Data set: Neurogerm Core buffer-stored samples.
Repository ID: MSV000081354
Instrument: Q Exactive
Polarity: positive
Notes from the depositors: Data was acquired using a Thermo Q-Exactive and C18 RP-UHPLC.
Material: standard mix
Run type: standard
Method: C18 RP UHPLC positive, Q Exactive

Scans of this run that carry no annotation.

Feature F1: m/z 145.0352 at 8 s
128.107: 5 / 122.019: 42 / 121.966: 5 / 120.981: 13 / 102.970: 27 / 99.044: 13 /
86.097: 7 / 84.960: 100

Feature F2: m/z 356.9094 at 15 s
288.921: 24 / 220.935: 61 / 90.977: 100

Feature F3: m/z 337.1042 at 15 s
337.104: 100 / 277.183: 4 / 140.068: 4 / 138.976: 3 / 123.904: 3 / 90.977: 13 /
80.948: 4 / 75.011: 3 / 64.978: 13

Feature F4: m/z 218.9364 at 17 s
218.936: 13 / 201.925: 5 / 200.926: 100 / 200.128: 13 / 190.952: 7 / 183.122: 7 /
182.118: 37 / 172.941: 6 / 168.102: 8 / 90.977: 8 / 82.945: 28 / 62.982: 6

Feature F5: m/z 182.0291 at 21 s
160.014: 5 / 159.969: 14 / 159.013: 100 / 156.998: 8 / 144.997: 14 / 141.959: 12 /
136.112: 7 / 131.974: 29 / 130.982: 18 / 116.966: 12 / 113.964: 62 / 72.937: 6

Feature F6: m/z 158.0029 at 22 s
153.956: 4 / 146.961: 10 / 135.945: 6 / 130.982: 5 / 128.951: 12 / 125.003: 100 /
111.968: 6 / 106.992: 36 / 97.008: 39 / 84.960: 15 / 78.997: 5 / 55.935: 9

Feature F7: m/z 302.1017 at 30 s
302.099: 100 / 284.114: 4 / 270.076: 3 / 261.186: 3 / 258.112: 6 / 243.088: 4 /
237.907: 4 / 226.086: 21 / 214.087: 4 / 203.087: 3 / 198.091: 18 / 154.086: 17 /
87.098: 3 / 79.022: 3

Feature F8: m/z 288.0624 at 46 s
288.063: 7 / 224.091: 17 / 220.934: 31 / 191.104: 6 / 111.044: 5 / 101.060: 18 /
90.977: 100 / 90.880: 5

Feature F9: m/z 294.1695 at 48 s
294.169: 100 / 276.159: 6 / 266.903: 6 / 263.110: 4 / 262.107: 65 / 248.128: 31 /
245.257: 4 / 220.132: 4 / 142.850: 4 / 99.897: 3 / 90.977: 6 / 50.048: 3

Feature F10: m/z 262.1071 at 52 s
262.107: 100 / 234.113: 5 / 230.081: 4 / 207.126: 3 / 166.825: 3 / 149.023: 6 /
90.977: 12 / 84.960: 5 / 77.111: 3 / 64.065: 3 / 57.070: 6

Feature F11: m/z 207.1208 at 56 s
184.970: 48 / 179.116: 17 / 179.089: 14 / 178.113: 90 / 178.087: 63 / 177.111: 26 /
176.107: 20 / 174.985: 5 / 149.060: 17 / 143.997: 51 / 125.986: 16 / 120.981: 6 /
102.970: 26 / 84.960: 100

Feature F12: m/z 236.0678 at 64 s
236.069: 100 / 213.922: 29 / 203.937: 4 / 201.923: 5 / 183.913: 3 / 180.110: 5 /
179.106: 20 / 177.055: 7 / 149.195: 3 / 90.976: 21 / 90.972: 3 / 57.070: 7 /
55.935: 7

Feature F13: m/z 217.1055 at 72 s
217.105: 100 / 212.955: 8 / 194.943: 100 / 193.947: 4 / 176.971: 4 / 176.934: 4 /
173.082: 5 / 155.070: 4 / 111.045: 4 / 90.977: 7 / 80.948: 10

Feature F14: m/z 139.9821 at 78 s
139.982: 50 / 117.966: 6 / 116.966: 100 / 115.970: 4 / 80.945: 11 / 74.097: 11 /
56.965: 9

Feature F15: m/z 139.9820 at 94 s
139.982: 52 / 117.966: 6 / 116.966: 100 / 115.970: 5 / 80.945: 12 / 74.097: 11 /
70.040: 4 / 56.965: 10

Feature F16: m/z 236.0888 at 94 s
236.090: 100 / 231.934: 4 / 213.922: 30 / 201.922: 4 / 183.912: 4 / 179.107: 7 /
177.055: 5 / 169.934: 3 / 90.977: 15 / 72.086: 3 / 57.070: 7 / 55.935: 13

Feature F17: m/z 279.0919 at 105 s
279.092: 96 / 256.909: 6 / 228.912: 14 / 219.057: 16 / 218.929: 5 / 200.918: 10 /
149.023: 100 / 110.060: 5 / 84.960: 8 / 80.948: 27 / 71.086: 4 / 57.070: 5

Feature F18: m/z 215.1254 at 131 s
215.125: 100 / 187.123: 3 / 184.097: 2 / 176.939: 3 / 156.102: 29 / 123.080: 2 /
101.060: 2 / 84.960: 8

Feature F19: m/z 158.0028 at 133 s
153.956: 11 / 146.961: 23 / 135.945: 16 / 128.951: 27 / 125.961: 8 / 125.002: 100 /
107.950: 5 / 106.992: 37 / 97.008: 38 / 90.948: 5 / 88.968: 6 / 78.997: 5 /
72.937: 4 / 55.935: 24

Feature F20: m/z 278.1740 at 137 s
278.174: 100 / 267.877: 6 / 235.170: 7 / 219.058: 18 / 218.117: 6 / 213.923: 26 /
193.941: 6 / 174.126: 7 / 173.119: 31 / 149.023: 72 / 147.091: 7 / 96.858: 5 /
80.948: 71

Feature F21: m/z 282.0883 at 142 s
282.090: 21 / 213.113: 7 / 207.043: 13 / 206.039: 100 / 205.047: 12 / 204.044: 6 /
159.010: 5 / 158.007: 46 / 157.015: 5 / 125.090: 14 / 124.087: 68 / 109.048: 7 /
108.044: 32 / 92.049: 16

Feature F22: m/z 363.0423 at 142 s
363.043: 55 / 354.062: 9 / 353.059: 100 / 344.053: 5 / 335.048: 33 / 317.036: 6 /
226.050: 14 / 208.039: 26 / 198.056: 4 / 180.045: 6 / 149.024: 5 / 84.960: 6 /
57.070: 4

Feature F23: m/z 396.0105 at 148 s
372.995: 4 / 363.011: 23 / 346.003: 8 / 345.000: 100 / 326.988: 11 / 290.010: 5 /
272.000: 5

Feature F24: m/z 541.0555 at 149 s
271.031: 61 / 156.011: 100 / 108.044: 17 / 92.049: 9

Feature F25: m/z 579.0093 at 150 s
485.302: 10 / 363.009: 18 / 346.002: 5 / 345.000: 90 / 326.988: 5 / 308.986: 100 /
301.072: 28 / 272.001: 10

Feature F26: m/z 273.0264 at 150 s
273.027: 15 / 158.007: 67 / 157.015: 49 / 156.011: 100 / 116.028: 4 / 110.060: 5 /
109.048: 17 / 108.044: 59 / 93.053: 11 / 92.049: 39

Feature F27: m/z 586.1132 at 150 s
315.997: 6 / 314.995: 17 / 272.034: 5 / 271.031: 100 / 156.011: 81 / 108.044: 9

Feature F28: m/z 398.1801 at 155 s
398.178: 12 / 352.139: 8 / 310.371: 5 / 299.161: 6 / 227.110: 22 / 226.107: 85 /
220.098: 7 / 210.112: 6 / 178.823: 5 / 178.086: 100 / 177.078: 5 / 166.086: 31 /
162.123: 5 / 80.948: 5

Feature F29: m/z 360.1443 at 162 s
360.144: 100 / 316.156: 7 / 312.014: 5 / 284.127: 17 / 270.114: 7 / 238.086: 12 /
204.764: 7 / 163.076: 8 / 72.955: 4

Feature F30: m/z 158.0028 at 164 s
153.956: 9 / 146.961: 19 / 135.945: 13 / 128.951: 27 / 125.961: 7 / 125.003: 100 /
106.992: 37 / 97.008: 44 / 90.977: 5 / 90.948: 5 / 78.997: 5 / 55.935: 22

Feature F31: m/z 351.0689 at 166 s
351.069: 100 / 205.085: 36 / 174.099: 2 / 173.095: 44 / 90.977: 11

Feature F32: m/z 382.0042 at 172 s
377.000: 27 / 358.989: 100 / 340.976: 12

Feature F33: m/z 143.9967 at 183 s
122.019: 38 / 121.966: 7 / 120.981: 13 / 120.024: 13 / 102.970: 24 / 97.007: 5 /
88.023: 40 / 84.960: 100 / 79.018: 59 / 70.013: 8 / 56.965: 8

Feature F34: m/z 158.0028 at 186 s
153.956: 8 / 146.961: 17 / 135.945: 11 / 128.951: 22 / 125.961: 6 / 125.002: 100 /
106.992: 34 / 97.008: 39 / 90.977: 7 / 88.968: 4 / 78.997: 4 / 55.935: 20

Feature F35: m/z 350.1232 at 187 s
350.123: 100 / 288.176: 2 / 282.906: 3 / 250.107: 10 / 244.133: 4 / 222.112: 13 /
214.245: 2 / 204.102: 8 / 176.106: 14 / 143.868: 2 / 90.977: 12 / 70.046: 2

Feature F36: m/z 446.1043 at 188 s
446.105: 100 / 286.130: 14 / 269.126: 4 / 257.149: 3 / 255.146: 4 / 254.141: 27 /
253.133: 15 / 89.973: 3 / 79.943: 3 / 73.921: 3 / 56.929: 3

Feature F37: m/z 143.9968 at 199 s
122.019: 41 / 121.966: 11 / 120.981: 11 / 120.024: 12 / 102.970: 25 / 97.008: 4 /
88.023: 64 / 84.960: 100 / 79.018: 91 / 70.013: 12 / 60.045: 4 / 56.965: 13

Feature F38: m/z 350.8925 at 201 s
333.117: 14 / 332.113: 100 / 315.152: 8 / 242.296: 9 / 220.005: 7 / 120.983: 7 /
90.976: 64 / 65.087: 6 / 51.967: 6

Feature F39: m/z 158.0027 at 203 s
153.956: 10 / 146.961: 17 / 135.945: 11 / 128.951: 22 / 125.961: 6 / 125.002: 100 /
106.992: 38 / 97.008: 35 / 90.977: 10 / 78.997: 6 / 72.937: 4 / 56.965: 5 /
55.935: 20

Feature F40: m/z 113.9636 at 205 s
113.964: 6 / 100.024: 6 / 96.081: 20 / 91.001: 4 / 90.948: 16 / 80.034: 29 /
72.937: 35 / 71.029: 100 / 70.065: 4

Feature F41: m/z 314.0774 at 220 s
314.080: 46 / 246.107: 7 / 245.103: 19 / 220.018: 13 / 159.010: 11 / 158.081: 10 /
158.007: 71 / 157.081: 20 / 157.015: 8 / 156.077: 100 / 156.011: 12 / 109.048: 10 /
108.044: 43 / 92.049: 28

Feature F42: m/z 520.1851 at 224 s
339.076: 23 / 183.120: 4 / 182.118: 100 / 168.101: 5 / 167.094: 84 / 150.092: 28

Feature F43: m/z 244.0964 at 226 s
244.097: 100 / 132.957: 4 / 120.081: 5 / 107.966: 15 / 98.104: 4 / 70.065: 6

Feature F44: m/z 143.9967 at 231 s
122.019: 34 / 121.966: 13 / 120.981: 8 / 120.024: 7 / 102.970: 16 / 97.028: 4 /
88.023: 65 / 84.960: 61 / 79.018: 100 / 70.013: 11 / 56.965: 13

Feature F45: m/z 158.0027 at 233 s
153.956: 9 / 146.961: 18 / 135.946: 13 / 128.951: 23 / 125.961: 6 / 125.003: 100 /
106.992: 41 / 102.091: 5 / 97.008: 39 / 90.977: 21 / 88.969: 5 / 78.997: 7 /
56.965: 7 / 55.935: 22

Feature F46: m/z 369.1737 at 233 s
369.175: 23 / 337.148: 30 / 336.144: 73 / 323.131: 37 / 322.128: 94 / 304.117: 32 /
291.105: 37 / 290.102: 100 / 262.107: 13 / 258.076: 14 / 222.112: 31 / 194.117: 16 /
178.087: 8 / 162.091: 17

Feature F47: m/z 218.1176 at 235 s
218.118: 100 / 194.943: 2 / 190.123: 3 / 183.072: 1 / 176.972: 5 / 162.092: 5 /
128.951: 1 / 95.008: 1 / 90.977: 1 / 83.111: 1 / 82.945: 10 / 80.948: 2

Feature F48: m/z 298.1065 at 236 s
298.106: 100 / 284.092: 36 / 266.080: 37 / 250.938: 9 / 232.928: 24 / 184.200: 5 /
71.101: 4

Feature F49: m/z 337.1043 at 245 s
337.105: 100 / 323.200: 7 / 297.073: 10 / 240.151: 8 / 179.041: 7 / 167.185: 8 /
101.866: 6 / 80.948: 31

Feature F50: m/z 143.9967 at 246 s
122.019: 23 / 121.966: 10 / 120.981: 5 / 120.023: 5 / 102.970: 11 / 88.023: 67 /
84.960: 40 / 79.018: 100 / 70.013: 12 / 56.965: 11

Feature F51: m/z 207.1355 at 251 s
162.007: 6 / 143.997: 51 / 125.986: 17 / 120.981: 9 / 102.970: 21 / 84.960: 100

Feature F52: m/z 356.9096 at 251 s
298.070: 5 / 288.921: 17 / 220.935: 73 / 121.064: 4 / 90.977: 100

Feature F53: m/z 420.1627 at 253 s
420.163: 100 / 268.194: 3 / 267.150: 3 / 234.111: 4 / 226.951: 4 / 216.922: 5 /
216.100: 5 / 171.182: 3 / 149.024: 4 / 121.920: 3 / 90.977: 20 / 80.948: 14 /
73.902: 3 / 71.086: 3

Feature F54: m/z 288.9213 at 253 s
275.073: 11 / 274.070: 47 / 272.091: 5 / 256.060: 9 / 244.097: 47 / 220.935: 29 /
90.977: 100

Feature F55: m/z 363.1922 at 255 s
291.105: 8 / 290.102: 100 / 272.091: 37 / 228.101: 5 / 158.964: 21 / 149.023: 12 /
90.977: 40 / 57.070: 17

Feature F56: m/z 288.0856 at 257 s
275.074: 6 / 274.070: 58 / 256.060: 22 / 244.096: 7 / 220.934: 25 / 90.977: 100

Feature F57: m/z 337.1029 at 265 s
337.104: 100 / 323.840: 9 / 305.884: 6 / 302.099: 6 / 163.142: 7 / 113.028: 5 /
80.948: 15

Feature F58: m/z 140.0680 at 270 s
140.068: 100 / 116.965: 9 / 114.089: 4 / 97.991: 4 / 74.097: 55 / 56.965: 90

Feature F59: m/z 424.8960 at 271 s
396.952: 4 / 288.921: 47 / 234.997: 4 / 220.935: 67 / 90.977: 100

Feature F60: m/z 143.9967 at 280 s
122.019: 17 / 121.966: 15 / 102.970: 7 / 88.023: 61 / 84.960: 28 / 79.018: 100 /
70.013: 11 / 56.965: 12

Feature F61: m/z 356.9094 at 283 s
288.921: 24 / 284.091: 13 / 266.081: 13 / 220.935: 70 / 90.977: 100 / 80.948: 4

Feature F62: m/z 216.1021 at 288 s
216.102: 100 / 188.107: 10 / 188.071: 1 / 160.076: 5 / 157.026: 3 / 90.977: 10 /
80.948: 27

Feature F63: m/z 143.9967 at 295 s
122.019: 11 / 121.966: 14 / 102.970: 5 / 88.023: 68 / 84.960: 21 / 79.018: 100 /
70.013: 11 / 56.965: 11

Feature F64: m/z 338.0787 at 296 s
338.078: 100 / 320.088: 10 / 311.771: 2 / 296.150: 3 / 198.891: 2 / 196.856: 2 /
171.138: 12

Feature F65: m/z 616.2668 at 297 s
300.123: 33 / 286.107: 50 / 268.097: 100 / 256.917: 8 / 238.880: 6 / 106.916: 6 /
79.059: 6

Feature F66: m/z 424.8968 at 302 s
288.921: 26 / 220.935: 72 / 90.977: 100

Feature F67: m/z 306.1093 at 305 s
306.109: 100 / 298.749: 3 / 265.062: 12 / 180.102: 5 / 131.862: 3 / 107.967: 11 /
90.977: 13 / 72.909: 3 / 59.050: 5

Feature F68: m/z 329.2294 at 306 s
329.230: 100 / 302.102: 49 / 289.095: 9 / 284.091: 46 / 258.065: 2 / 220.934: 8 /
90.977: 23

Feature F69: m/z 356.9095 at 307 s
329.121: 11 / 328.118: 22 / 325.128: 4 / 324.122: 21 / 310.105: 7 / 288.922: 23 /
284.092: 14 / 266.081: 12 / 227.128: 4 / 220.935: 58 / 90.977: 100 / 60.056: 7

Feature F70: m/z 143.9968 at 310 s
122.019: 11 / 121.966: 16 / 102.970: 4 / 88.023: 65 / 84.960: 17 / 79.018: 100 /
70.013: 13 / 56.965: 14

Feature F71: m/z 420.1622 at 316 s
420.163: 100 / 366.082: 6 / 226.952: 10 / 220.031: 5 / 216.923: 28 / 190.992: 6 /
190.975: 6 / 181.024: 5 / 158.964: 26 / 90.977: 51 / 80.948: 55 / 79.089: 5 /
68.983: 5

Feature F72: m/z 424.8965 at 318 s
288.922: 36 / 220.935: 64 / 90.977: 100

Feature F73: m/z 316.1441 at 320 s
288.113: 8 / 287.110: 31 / 286.107: 5 / 270.102: 26 / 269.100: 100 / 268.096: 15

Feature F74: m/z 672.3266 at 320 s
315.141: 4 / 314.138: 45 / 286.107: 52 / 269.100: 8 / 268.097: 100

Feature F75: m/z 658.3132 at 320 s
315.141: 4 / 314.138: 44 / 287.110: 5 / 286.107: 53 / 269.100: 9 / 268.097: 100

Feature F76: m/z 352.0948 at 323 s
352.096: 100 / 334.106: 10 / 226.954: 1 / 216.923: 3 / 213.017: 1 / 158.964: 3 /
90.977: 8 / 89.044: 1 / 80.948: 9 / 57.897: 1

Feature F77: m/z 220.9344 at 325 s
90.977: 100

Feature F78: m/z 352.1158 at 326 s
352.119: 100 / 334.104: 15 / 291.771: 2 / 289.119: 2 / 216.923: 4 / 158.964: 12 /
102.991: 2 / 92.870: 2 / 92.861: 2 / 90.977: 24 / 80.948: 29 / 59.888: 2

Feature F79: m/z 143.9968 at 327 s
122.019: 7 / 121.966: 18 / 88.023: 67 / 84.960: 14 / 79.018: 100 / 70.013: 10 /
56.965: 12

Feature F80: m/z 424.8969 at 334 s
288.921: 35 / 220.955: 4 / 220.935: 68 / 90.977: 100

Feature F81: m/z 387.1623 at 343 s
364.148: 8 / 341.131: 100 / 323.119: 27 / 190.953: 55 / 172.943: 78 / 154.933: 13 /
80.948: 7

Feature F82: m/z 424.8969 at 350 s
288.921: 34 / 220.935: 68 / 90.977: 100

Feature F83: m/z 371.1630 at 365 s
371.163: 100 / 169.211: 6 / 130.924: 6 / 94.106: 6 / 90.976: 13 / 64.096: 6

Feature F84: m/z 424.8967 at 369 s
357.149: 10 / 288.922: 35 / 220.935: 68 / 90.977: 100

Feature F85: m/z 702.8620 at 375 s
362.927: 22 / 226.952: 100 / 158.964: 64 / 90.977: 56

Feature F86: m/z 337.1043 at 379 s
337.106: 100 / 225.746: 6 / 134.073: 7 / 90.977: 10 / 80.948: 28

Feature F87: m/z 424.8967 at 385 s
288.921: 34 / 220.935: 63 / 90.977: 100

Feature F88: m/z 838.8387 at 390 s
362.927: 14 / 226.952: 100 / 194.846: 6 / 158.964: 47 / 90.977: 67 / 69.035: 5 /
66.055: 5

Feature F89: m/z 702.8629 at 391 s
362.927: 13 / 294.938: 4 / 226.952: 100 / 158.964: 49 / 90.977: 52

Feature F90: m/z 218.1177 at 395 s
218.118: 100 / 190.123: 2 / 176.972: 1 / 172.952: 1 / 162.091: 3 / 90.977: 9 /
82.945: 24 / 80.948: 1

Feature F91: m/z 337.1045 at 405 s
337.101: 100 / 265.821: 6 / 254.021: 6 / 109.040: 5 / 94.037: 5 / 90.977: 8 /
80.948: 13
